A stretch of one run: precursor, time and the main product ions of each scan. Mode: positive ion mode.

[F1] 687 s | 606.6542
159.1141 15
267.2672 40
282.2821 21
282.3213 35
284.3353 21
296.3319 64
298.3217 29
300.3168 21
310.3062 43
323.3342 31
327.3316 18
328.3585 51
338.3861 24
352.3911 76
356.3768 40
383.4063 16
520.5804 17
588.6495 17
590.6600 17
603.4554 19
604.6619 23
606.6536 999

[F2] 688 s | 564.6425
281.2940 120
282.2787 877
283.2809 171
284.3310 45
299.3053 154
300.3100 36
309.3271 97
310.3089 766
311.3046 117
327.3355 107
564.6426 999

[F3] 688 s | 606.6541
133.0600 24
270.3102 19
272.2981 18
281.2856 28
284.3302 30
296.3300 93
310.3064 57
314.3143 24
321.1702 22
327.3099 18
327.3376 19
340.3798 35
352.3950 49
353.3604 24
353.4047 42
356.4008 21
357.3930 27
408.4434 21
590.6531 52
591.6732 24
604.6288 28
606.6561 999

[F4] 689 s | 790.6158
184.0792 42
420.2697 260
421.2677 58
722.5338 49
722.6227 999
723.4869 42
723.6293 523

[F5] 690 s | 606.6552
97.0678 21
104.1151 18
111.0837 18
183.0478 20
225.2214 19
284.3358 40
296.3283 38
300.3166 24
310.3453 29
326.3721 22
328.3589 40
329.3393 22
340.3835 19
352.3883 58
355.3766 21
356.3917 53
590.6646 25
603.4227 20
603.6118 20
604.5562 23
604.6523 41
606.6545 999

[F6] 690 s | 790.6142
420.2741 312
421.2725 47
722.6236 999
723.6268 495
724.6365 144

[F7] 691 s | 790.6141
420.2660 139
421.2701 41
722.6251 999
723.6276 328
724.6016 53
724.6407 78

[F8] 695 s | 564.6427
255.2796 12
281.3043 14
282.2784 95
283.2804 24
284.2833 13
284.3345 37
299.3051 31
300.3039 27
309.3178 24
310.3127 103
311.3089 25
312.3138 10
321.3110 10
327.3298 19
328.3563 29
356.3849 12
488.5250 11
495.8303 10
520.5582 10
548.5687 18
562.6234 40
564.6440 999

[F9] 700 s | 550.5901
142.0719 22
154.1275 20
267.2656 270
268.2627 28
270.3133 23
272.2896 61
284.3265 49
296.2944 23
296.3278 161
298.3064 37
298.3459 34
300.3226 62
338.3792 52
340.3932 21
341.3928 33
356.3873 210
357.3944 51
534.5946 27
548.5027 27
548.5634 24
548.6142 56
550.5884 999

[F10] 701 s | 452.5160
181.0827 32
181.1201 29
198.2127 29
254.2784 51
282.3153 33
284.2942 29
300.3253 93
309.8188 32
314.3448 31
328.3580 84
338.3649 68
351.2044 30
366.4033 43
394.4113 30
396.4367 34
450.4602 38
450.4895 58
452.5157 999

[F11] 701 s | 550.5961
235.1051 21
267.2705 215
268.2711 35
268.2986 35
272.2909 54
282.3138 20
284.3297 59
285.3578 23
296.2944 21
296.3328 239
297.3383 31
298.3214 42
300.3279 40
338.3627 33
340.3917 59
356.3873 236
357.3943 54
532.5779 23
534.5877 36
535.5972 35
548.6012 35
550.5895 999

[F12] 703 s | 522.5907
123.0442 32
147.1139 28
183.1816 27
203.0253 34
239.2417 40
242.2855 29
256.2988 39
267.2322 38
267.2741 94
268.2939 124
270.3143 123
282.3125 38
283.2852 29
284.3276 36
296.3286 89
339.3944 40
382.4672 51
463.2578 32
506.5488 31
520.5829 86
522.5943 999

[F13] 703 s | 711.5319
433.3098 999
434.1822 43
434.3116 231
435.3095 57
436.3248 48
451.3046 47
551.3203 46
607.3854 48
693.5229 56
711.5343 447

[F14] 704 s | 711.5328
433.2589 101
433.3038 999
434.3099 364
693.5348 46
711.5344 236

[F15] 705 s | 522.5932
111.1166 26
185.1694 30
205.1192 22
239.2378 22
267.2644 58
268.3040 30
270.3125 72
282.2908 44
284.3359 18
285.3301 33
296.3312 47
297.3292 19
299.3526 22
311.3412 26
331.3181 19
338.3662 40
352.3781 19
465.0233 18
477.8278 19
520.5804 89
522.5928 999

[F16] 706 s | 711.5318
236.1441 51
252.1776 43
363.2679 44
433.2584 53
433.3053 999
434.3077 379
451.3047 42
474.3995 62
607.4008 70
693.5195 44
708.2002 61
711.5292 537

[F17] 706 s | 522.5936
123.1172 52
142.1219 31
173.0806 24
183.1659 28
200.2422 26
239.2262 42
239.2453 40
242.2923 30
267.2654 81
268.2966 69
269.3084 38
271.3181 37
284.3304 38
285.3463 32
296.3281 70
297.3417 30
300.3350 57
328.3673 41
337.1864 28
506.5555 40
520.5834 91
522.5911 999

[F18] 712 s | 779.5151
145.0962 57
207.0769 45
236.1625 51
251.1504 43
253.0628 44
276.0424 55
295.2444 42
317.2121 47
365.2856 43
433.3073 999
434.3134 308
435.3154 62
711.3212 44
711.5323 451
712.5213 242
712.5552 156
713.5248 110
737.3844 60

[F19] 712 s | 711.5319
433.3070 999
434.3084 260
711.5327 320

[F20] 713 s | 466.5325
97.0983 66
139.0050 52
189.0010 59
209.0732 53
242.2775 44
283.3317 44
284.3150 59
297.3277 37
300.3244 38
310.3440 40
338.3786 111
340.3951 48
356.3861 68
376.2133 57
383.0084 38
387.0785 51
419.2409 50
464.3897 44
464.5280 42
466.5315 999

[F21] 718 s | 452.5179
159.0331 44
177.0145 26
200.2342 62
225.0514 26
228.2603 34
244.9095 33
282.3111 75
284.3387 77
285.3398 34
300.3291 249
324.1480 26
328.3540 32
333.2058 26
338.3909 37
339.3812 39
352.3993 52
450.4919 47
452.5194 999

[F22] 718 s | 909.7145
115.0661 58
319.2551 64
501.3020 74
501.3462 79
503.3659 70
525.3575 96
573.3701 58
584.3582 52
587.4330 62
597.5072 55
653.4638 56
669.4757 64
685.4990 70
687.4763 72
712.5729 65
780.5887 58
780.6277 88
781.5954 999
782.5945 635
783.6181 168
784.6040 96
909.7122 197

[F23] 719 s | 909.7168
179.1398 44
207.0959 153
319.2473 55
447.3409 101
501.3555 62
525.3452 49
525.4145 46
527.3649 54
573.3718 91
575.5067 45
585.3745 51
597.3707 54
597.4973 60
629.4413 49
653.4801 64
723.5172 46
752.5790 52
780.6011 59
781.5922 999
782.5969 571
783.5966 182
892.6921 49

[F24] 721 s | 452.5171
114.0975 23
181.0921 20
200.2036 25
200.2329 36
201.2411 21
215.0596 29
245.9535 21
256.2976 26
258.2796 19
264.8055 21
282.3237 24
284.3302 34
298.3036 21
300.3230 215
310.3350 22
328.3539 44
338.3836 27
339.3819 19
352.3983 29
366.3867 28
450.4980 58
452.5187 999

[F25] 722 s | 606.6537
193.0816 14
223.2192 13
265.2550 14
267.2637 22
270.3123 13
275.1881 14
282.3130 51
284.3315 31
296.3350 121
297.3315 27
300.3236 34
323.3361 26
329.3603 14
352.3914 80
353.3947 44
356.3859 26
520.3112 14
590.6251 26
590.6606 58
591.6315 17
604.6349 37
606.6566 999

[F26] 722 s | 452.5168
125.1400 30
142.1590 21
144.1786 20
147.0143 21
187.0353 19
200.2361 45
224.8886 24
228.2712 19
277.0880 21
284.3257 49
286.3182 19
300.3251 326
301.3358 46
311.1222 27
338.3799 30
339.3724 30
342.3892 23
366.4040 41
381.8015 19
384.4065 20
450.5033 69
452.5186 999

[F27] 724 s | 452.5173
207.0638 26
282.3294 26
298.3110 25
300.3257 549
301.3265 70
328.3531 27
391.1304 25
450.5035 44
452.5159 999

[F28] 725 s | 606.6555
96.0904 12
101.0734 16
188.1408 12
193.1885 11
259.1172 12
268.2647 11
272.2987 13
284.3301 13
296.3308 98
298.3447 16
300.3266 25
324.2936 12
327.3816 20
328.3546 19
340.3983 15
352.3968 114
356.3892 13
357.3848 17
366.3853 12
370.3914 12
604.6279 33
606.6538 999

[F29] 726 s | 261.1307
131.0548 62
134.0691 49
151.1130 56
175.0636 389
176.0699 175
210.8947 50
213.0111 48
218.1041 51
223.0962 51
243.0560 61
259.1230 49
261.1318 999

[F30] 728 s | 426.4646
272.2932 188
300.3188 69
338.3776 87
339.3810 45
356.3897 195
424.4857 999

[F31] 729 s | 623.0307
269.9345 48
289.9460 48
300.3268 77
329.9578 55
331.9555 84
351.9591 120
352.9443 52
353.9546 66
393.9704 190
395.9693 66
413.9795 170
415.9719 236
455.9869 160
457.9884 69
475.9941 223
477.9891 349
540.0073 999
541.0118 102
558.0148 342
620.6432 68
620.7089 552
623.0330 919

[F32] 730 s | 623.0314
287.9467 53
289.9417 100
311.9492 49
329.9553 49
331.9519 125
351.9548 65
353.9576 81
393.9704 328
395.9629 48
413.9745 161
415.9718 131
416.9493 48
455.9846 196
457.9771 66
475.9902 238
477.9860 503
478.9875 53
540.0045 955
541.0081 168
558.0118 297
620.7080 307
623.0298 999

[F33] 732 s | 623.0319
289.9404 80
290.9281 59
329.9604 70
331.9536 179
333.9503 48
351.9635 122
353.9571 46
373.9571 52
393.9708 256
395.9674 68
413.9773 161
415.9715 129
455.9893 223
457.9793 80
475.9926 268
477.9880 391
478.9917 89
540.0044 999
541.0081 141
558.0146 340
620.7060 224
623.0308 925

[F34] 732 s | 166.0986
107.0601 47
109.0398 42
123.0945 129
124.0882 999
125.0860 120
126.0924 44
148.0878 49
149.0776 43
164.1195 60
166.1015 50

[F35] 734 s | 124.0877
106.0690 52
107.0636 120
122.0804 42
124.0889 999

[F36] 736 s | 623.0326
216.9169 61
226.9502 75
247.9352 52
290.9221 56
311.9457 58
331.9536 94
333.9474 78
351.9549 84
373.9645 61
393.9697 228
395.9643 62
413.9750 142
415.9697 175
455.9846 224
475.9920 233
477.9896 366
540.0062 925
541.0126 167
558.0169 291
559.0224 62
620.7052 68
623.0346 999

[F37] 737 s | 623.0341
226.9509 84
269.9378 75
289.9424 78
291.9354 79
329.9589 76
331.9528 121
351.9592 103
353.9547 61
391.9716 72
393.9704 230
395.9579 62
413.9750 132
415.9682 134
455.9839 218
457.9868 73
475.9922 229
477.9893 478
540.0052 999
541.0089 112
558.0148 397
559.0157 56
623.0322 961

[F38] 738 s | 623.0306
125.9932 79
204.9727 49
226.9518 55
289.9457 96
309.9477 48
329.9536 47
331.9515 103
351.9630 72
352.9492 47
373.9694 69
393.9679 209
395.9642 55
413.9776 141
415.9729 152
455.9881 162
457.9838 89
475.9903 216
477.9891 428
540.0057 976
541.0053 116
558.0135 312
623.0297 999

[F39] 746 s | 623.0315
289.9415 71
290.9286 44
331.9540 114
351.9579 70
353.9543 41
373.9634 54
393.9678 222
395.9641 53
413.9745 126
415.9723 129
455.9851 193
457.9796 61
475.9942 246
477.9861 408
478.9857 48
540.0055 999
541.0065 123
558.0171 365
559.0170 43
623.0312 968

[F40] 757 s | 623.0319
287.9473 43
289.9433 53
331.9522 97
351.9594 83
353.9544 41
393.9705 210
395.9673 43
413.9771 134
415.9728 122
455.9873 182
457.9840 67
475.9942 217
477.9883 362
478.9866 49
540.0061 999
541.0083 106
558.0171 307
623.0319 920

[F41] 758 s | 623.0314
125.9932 41
269.9378 47
287.9482 47
289.9435 83
291.9401 44
331.9551 104
351.9604 82
353.9561 45
393.9696 226
413.9769 153
415.9724 150
455.9880 214
457.9844 70
475.9925 241
477.9893 414
478.9891 47
540.0056 999
541.0110 139
558.0167 341
623.0327 976

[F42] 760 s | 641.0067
145.0534 59
250.9299 53
252.9293 52
336.9502 69
412.8781 60
455.9913 90
461.1782 59
478.9000 52
488.7768 51
537.9984 56
540.0072 117
550.2769 70
556.2361 52
582.0201 75
583.0071 53
601.9720 112
602.0202 999
603.0248 106
622.0282 133
623.0435 63
632.5705 57
637.9700 71

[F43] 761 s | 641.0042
250.9438 117
317.0322 110
331.0012 117
389.2935 96
429.2872 100
447.0247 108
486.1982 102
499.8858 94
516.7032 119
532.8743 91
534.7662 114
538.0104 131
563.0009 91
582.0140 192
602.0161 999
602.2365 100
603.0291 673
604.0208 140
622.0543 206
623.0139 99
637.9722 93
640.9996 230

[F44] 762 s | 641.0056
266.9104 42
354.9235 45
540.0158 89
602.0226 999
603.0207 143
622.0438 71

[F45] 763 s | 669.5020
241.9560 42
329.9843 47
477.9830 69
519.9957 43
521.2921 40
539.9985 133
589.0974 47
602.0296 287
603.0049 51
603.0442 56
622.0289 999
623.0253 128
641.4887 43
643.6807 56
648.4942 47
648.9852 40

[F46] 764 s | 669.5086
281.9081 43
314.9494 45
412.8588 48
442.8322 45
446.7955 47
467.1532 66
480.8592 41
506.9445 42
520.0108 42
540.0140 197
588.8266 45
593.3766 48
602.0217 279
621.9331 44
622.0284 999
623.0223 89
624.0347 51
638.9958 61

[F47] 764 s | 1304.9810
337.0735 66
622.0294 518
623.0405 80
638.8513 55
644.0047 59
683.9414 88
690.3334 77
701.3492 51
701.9606 999
702.9633 143
703.9664 288
711.9570 63
806.2712 62
823.7321 55
985.1428 61
1006.5427 65
1013.4307 65
1103.9183 75
1116.4821 56
1164.6866 67
1192.4661 60
1304.9991 135

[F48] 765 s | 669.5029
266.8504 55
389.8503 62
455.9467 82
457.9597 65
477.9898 62
519.9891 70
540.0200 183
582.0309 88
601.9633 80
602.0338 728
603.0212 84
603.0734 63
613.3530 63
622.0321 999
623.0389 267
624.0398 66
640.9886 129
641.5209 69
642.9982 60
646.7766 67
648.9931 114
649.5098 89

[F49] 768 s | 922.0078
206.1221 45
317.8818 44
381.9806 58
540.0226 51
610.7909 52
622.0344 183
622.1960 45
806.4610 54
814.2360 54
863.7107 46
922.0151 999

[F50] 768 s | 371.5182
100.9728 504
229.9227 554
243.9317 461
247.9339 999
266.9328 303
269.9413 377
270.9745 383
276.9819 303
313.9409 711
331.9529 312
345.9660 365
353.9572 758

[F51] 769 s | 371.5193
138.9891 360
155.0105 241
204.9730 261
226.9816 269
229.9244 282
247.9324 999
270.9732 331
271.9323 554
329.9557 619
355.9524 518
356.9670 298

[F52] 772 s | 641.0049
538.0255 41
582.0093 102
602.0222 999
603.0208 134
622.0216 40
637.9909 44
641.0077 120

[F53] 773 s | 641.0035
520.0007 41
582.0191 75
602.0239 999
603.0249 78

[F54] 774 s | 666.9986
345.1367 42
385.2215 41
498.8850 46
540.0072 102
582.0213 58
602.0315 175
603.0361 65
621.9517 91
622.0347 999
623.0339 203
628.9674 51
639.0016 41
656.1088 42

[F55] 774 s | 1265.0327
270.0517 54
535.8597 46
569.9398 59
622.0323 182
623.0233 68
644.0064 999
645.0229 167
703.8415 43
869.9562 44
962.8928 43
1013.5608 43

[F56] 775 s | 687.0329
115.9625 95
121.0115 86
250.9366 78
264.9274 77
310.9541 78
331.9592 92
393.9670 131
414.9668 91
477.9772 163
502.9416 83
520.0031 243
540.0090 853
541.0025 111
582.0192 300
601.9462 79
602.0263 999
603.0279 188
622.0219 124
638.9889 196
648.4965 84
648.9978 160
673.9724 79

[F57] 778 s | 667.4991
145.0143 55
223.1066 66
266.9235 56
274.9295 63
322.9168 67
379.8982 65
413.9738 63
455.9871 57
477.9842 93
519.9997 69
540.0063 232
558.0159 72
562.0104 58
582.0190 180
602.0209 620
603.0021 73
621.9677 63
622.0291 999
623.0353 270
641.0203 113
657.9979 58
659.9725 74

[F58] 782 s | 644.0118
123.9930 126
208.9726 64
228.9792 80
371.9740 62
393.9683 152
437.9706 87
454.0078 71
455.9894 116
476.0074 61
517.9966 68
522.0014 102
540.0032 150
562.0085 84
581.9561 65
582.0134 203
602.0262 999
603.0309 197
604.0316 87
617.9781 79
619.9772 78
639.9838 80
644.0121 974

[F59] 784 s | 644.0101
194.9351 52
332.9538 51
366.8473 66
373.9673 59
435.9699 80
455.9793 105
480.0041 51
518.0023 151
520.0024 56
538.0116 84
540.0080 97
562.0084 90
582.0071 139
583.0137 53
602.0204 999
603.0327 94
619.9840 62
622.0368 70
631.4620 54
639.9913 54
641.0049 85
644.0059 723

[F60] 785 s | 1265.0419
622.0289 152
644.0122 999
645.0123 102
697.9957 52
838.2004 42
899.2291 50
996.0499 55

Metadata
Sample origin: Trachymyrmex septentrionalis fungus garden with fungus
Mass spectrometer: maXis
Study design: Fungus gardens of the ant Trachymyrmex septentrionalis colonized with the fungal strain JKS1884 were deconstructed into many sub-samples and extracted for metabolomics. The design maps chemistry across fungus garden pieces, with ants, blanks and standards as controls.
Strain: JKS1884
Material: fungus garden
Extract: dichloromethane-methanol 2:1
Method: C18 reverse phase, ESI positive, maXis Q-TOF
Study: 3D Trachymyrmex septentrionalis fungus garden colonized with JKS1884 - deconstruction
